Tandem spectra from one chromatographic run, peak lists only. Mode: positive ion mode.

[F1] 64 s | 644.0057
Product m/z  INTENSITY
376.4500     21
389.9008     23
401.4137     19
405.3185     22
500.2737     22
546.0746     21
567.2953     18
586.9731     27
602.0125     20
644.0045     100

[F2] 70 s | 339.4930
Product m/z  INTENSITY
234.9430     28
260.8859     34
262.1837     27
266.9427     23
276.9148     33
292.9889     28
294.9172     100
295.9118     58
312.9342     26
314.9401     26

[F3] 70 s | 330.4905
Product m/z  INTENSITY
193.9488     19
227.8846     23
242.9390     25
243.9137     19
245.8866     51
247.8921     18
263.9098     100
281.9155     38
292.8839     39
308.8998     19

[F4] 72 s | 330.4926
Product m/z  INTENSITY
227.8868     50
237.8718     55
241.9365     30
245.8949     40
257.8459     41
263.9026     100
264.9053     47
265.9040     36
287.9282     38
305.8649     30

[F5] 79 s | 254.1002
Product m/z  INTENSITY
177.0067     10
192.8736     12
198.9302     17
200.9171     13
216.9395     34
221.9422     14
234.9463     100
235.9514     23
237.9819     13
248.9370     15

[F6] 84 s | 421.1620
Product m/z  INTENSITY
263.8895     13
283.8561     15
288.8505     15
299.7971     15
331.2165     18
361.8676     21
363.1674     16
364.1743     13
375.3994     15
421.1637     100

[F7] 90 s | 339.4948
Product m/z  INTENSITY
240.9826     31
256.8438     30
256.9516     32
258.8983     31
276.9090     100
294.9202     45
295.9171     41
296.9147     63
312.9242     41
314.9392     38

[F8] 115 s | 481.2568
Product m/z  INTENSITY
289.8481     9
296.3414     9
328.1524     10
353.3174     9
371.0891     10
373.8079     14
378.8905     10
381.7996     9
416.8340     9
481.2569     100

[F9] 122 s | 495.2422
Product m/z  INTENSITY
315.8563     8
325.3064     8
342.8518     10
383.1210     8
392.9151     8
428.1280     10
437.2338     22
438.2242     20
471.2924     9
495.2378     100

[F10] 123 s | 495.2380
Product m/z  INTENSITY
241.9295     20
276.1761     16
325.8125     15
345.7971     15
413.1460     17
437.2263     27
445.8097     15
451.7786     16
466.2961     16
495.2397     100

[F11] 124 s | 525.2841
Product m/z  INTENSITY
233.9329     13
319.8111     12
369.7886     11
372.3919     13
381.1273     12
399.4749     14
414.8581     14
430.8854     12
468.8323     15
525.2800     100

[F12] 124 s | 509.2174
Product m/z  INTENSITY
300.8466     8
329.9100     7
368.8821     10
392.8356     8
393.2095     14
398.2273     10
410.8300     7
451.2151     39
452.2169     17
509.2153     100

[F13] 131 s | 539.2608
Product m/z  INTENSITY
290.8692     5
326.8258     5
384.2948     6
384.4323     5
399.7935     6
428.8517     9
446.8513     8
481.2548     13
482.2625     10
539.2613     100

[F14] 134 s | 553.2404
Product m/z  INTENSITY
320.8608     6
352.0604     6
352.8622     6
436.0785     6
437.2329     8
450.2353     6
495.2331     29
496.2446     6
533.1479     8
553.2397     100

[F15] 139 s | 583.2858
Product m/z  INTENSITY
275.1284     5
394.9141     5
428.8470     6
441.4730     5
477.1365     6
525.2879     25
527.3059     5
551.0914     5
566.1271     5
583.2892     100

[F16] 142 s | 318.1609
Product m/z  INTENSITY
198.9882     53
232.9354     100
233.8939     59
237.0534     55
240.9560     81
252.0445     52
265.8816     66
276.9535     91
300.9499     52
314.9256     58

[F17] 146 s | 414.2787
Product m/z  INTENSITY
296.8951     34
327.8754     52
331.2068     48
350.9297     43
368.8736     43
370.8600     36
372.8924     34
388.8864     40
392.9404     61
414.2812     100

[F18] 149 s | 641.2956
Product m/z  INTENSITY
294.8947     21
335.3276     23
364.1227     22
410.8427     24
428.8476     35
446.8622     23
464.8777     22
479.7924     20
602.0141     36
641.3045     100

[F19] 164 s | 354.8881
Product m/z  INTENSITY
242.1151     32
276.9070     45
285.8466     36
292.9773     27
294.9165     100
312.9260     28
315.9470     25
331.2081     43
332.8808     25
346.2003     28

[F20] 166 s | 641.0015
Product m/z  INTENSITY
403.8057     75
439.7737     70
457.8827     66
466.7973     100
511.7741     64
533.1038     66
546.7753     77
555.5148     85
622.0298     83
639.3138     70

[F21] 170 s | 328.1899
Product m/z  INTENSITY
184.9560     17
224.9343     20
241.1182     75
242.1316     29
245.8966     23
248.8868     26
258.9015     37
260.9569     24
263.9003     100
292.9058     21

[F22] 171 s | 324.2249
Product m/z  INTENSITY
170.0125     23
214.8862     25
232.8714     23
236.9161     22
237.1515     32
240.8571     23
242.9391     28
245.8690     25
269.9194     23
324.2259     100

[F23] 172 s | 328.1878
Product m/z  INTENSITY
226.0926     18
227.8789     21
237.8770     31
241.1184     100
242.1284     28
263.9015     36
264.9054     23
272.8809     20
275.9008     18
277.9824     17

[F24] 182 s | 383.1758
Product m/z  INTENSITY
212.1106     26
221.1169     26
251.9838     27
272.9125     23
282.8583     27
306.8804     22
308.3674     25
324.8698     24
331.2096     100
356.2063     33

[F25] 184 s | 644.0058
Product m/z  INTENSITY
411.3600     16
438.3845     12
483.0868     11
508.7934     13
512.2934     11
531.6331     10
545.2560     11
563.7787     12
593.0585     11
644.0051     100

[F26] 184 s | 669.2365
Product m/z  INTENSITY
302.8957     10
323.8480     10
464.6596     10
539.9994     15
551.5106     10
555.9056     11
589.7256     11
622.0193     100
623.0259     28
669.2459     54

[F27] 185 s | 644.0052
Product m/z  INTENSITY
213.1051     9
244.9004     11
333.8585     10
371.3717     10
378.0845     11
414.8409     14
448.8703     12
451.1286     11
490.7952     10
644.0031     100

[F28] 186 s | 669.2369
Product m/z  INTENSITY
203.0826     10
317.3422     10
351.1927     12
369.1985     10
474.2031     10
513.2462     10
575.9371     12
622.0280     100
623.0240     27
669.2421     61

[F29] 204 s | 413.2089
Product m/z  INTENSITY
177.0916     7
316.8477     6
335.0593     7
350.8720     7
352.8618     9
354.8734     6
370.8752     13
381.1811     10
383.2011     7
413.2086     100

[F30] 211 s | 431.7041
Product m/z  INTENSITY
230.0976     27
251.8928     26
276.0280     28
296.8356     25
311.8924     30
320.9865     26
361.8275     26
375.1646     100
375.6516     46
414.8620     38

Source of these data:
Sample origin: Cyanobacteria
Mass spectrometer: microTOF LC
Preparation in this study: Crude extracts and 75% and 100% MeOH fractions after C8 chromatography; analysed by LC-MS on a microTOF LC instrument.
Sample: method: microTOF LC; setting: freshwater; material: culture extract
Dataset: Freshwater Cyanobacteria Crudes and Fractions University of Hawaii at Manoa
Accession: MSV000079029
